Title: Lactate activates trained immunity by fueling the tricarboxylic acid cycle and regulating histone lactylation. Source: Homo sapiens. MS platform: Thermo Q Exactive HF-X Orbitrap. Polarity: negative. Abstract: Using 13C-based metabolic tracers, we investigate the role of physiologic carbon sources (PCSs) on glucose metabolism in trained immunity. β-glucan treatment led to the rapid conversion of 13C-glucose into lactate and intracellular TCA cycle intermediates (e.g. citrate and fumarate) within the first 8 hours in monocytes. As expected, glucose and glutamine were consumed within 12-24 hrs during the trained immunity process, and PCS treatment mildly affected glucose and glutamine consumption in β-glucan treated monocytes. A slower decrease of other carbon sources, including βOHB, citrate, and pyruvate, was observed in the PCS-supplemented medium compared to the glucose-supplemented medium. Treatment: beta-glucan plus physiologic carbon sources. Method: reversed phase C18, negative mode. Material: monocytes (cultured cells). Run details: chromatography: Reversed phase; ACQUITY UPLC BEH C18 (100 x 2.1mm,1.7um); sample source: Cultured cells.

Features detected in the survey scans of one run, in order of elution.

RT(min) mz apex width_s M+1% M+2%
10.07 110.985 5.9e4 3 - -
10.07 78.959 5.4e4 2 - -
10.07 406.271 5.2e4 12 - -
10.07 689.487 5.2e4 4 - -
10.07 581.455 4.9e4 3 - -
10.07 639.503 4.9e4 3 - -
10.07 116.929 4.6e4 3 - -
10.07 154.933 4.6e4 5 - -
10.07 98.939 4.5e4 4 - -
10.07 166.970 4.4e4 5 - -
10.07 379.304 4.4e4 2 - -
10.07 693.545 4.2e4 5 - -
10.07 164.072 3.6e4 5 - -
10.07 124.007 3.3e4 4 - -
10.07 278.897 3.3e4 2 - -
10.07 614.508 3.1e4 3 - -
10.07 269.131 3.1e4 6 - -
10.07 126.905 2.8e4 4 - -
10.07 703.503 2.5e4 3 - -
10.07 227.129 2.3e4 7 - -
10.07 926.777 2.2e4 2 - -
10.07 131.944 2.2e4 4 - -
10.07 99.009 2.0e4 4 - -
10.08 130.944 1.6e5 8 - -
10.08 634.335 1.4e5 4 30 -
10.08 492.362 9.3e4 7 - -
10.08 489.298 8.3e4 3 - -
10.08 359.262 6.4e4 21 - -
10.08 399.275 5.4e4 2 - -
10.08 466.166 5.3e4 3 - -
10.08 201.113 4.6e4 5 - -
10.08 144.965 3.4e4 46 - -
10.08 752.535 3.3e4 4 - -
10.08 106.912 3.0e4 4 - -
10.09 449.312 8.2e4 157 37 -
10.09 375.230 6.3e4 2 - -
10.10 353.270 1.2e5 3 - -
10.10 506.324 4.1e4 3 - -
10.10 145.051 3.2e4 37 - -
10.11 528.309 1.2e5 3 38 -
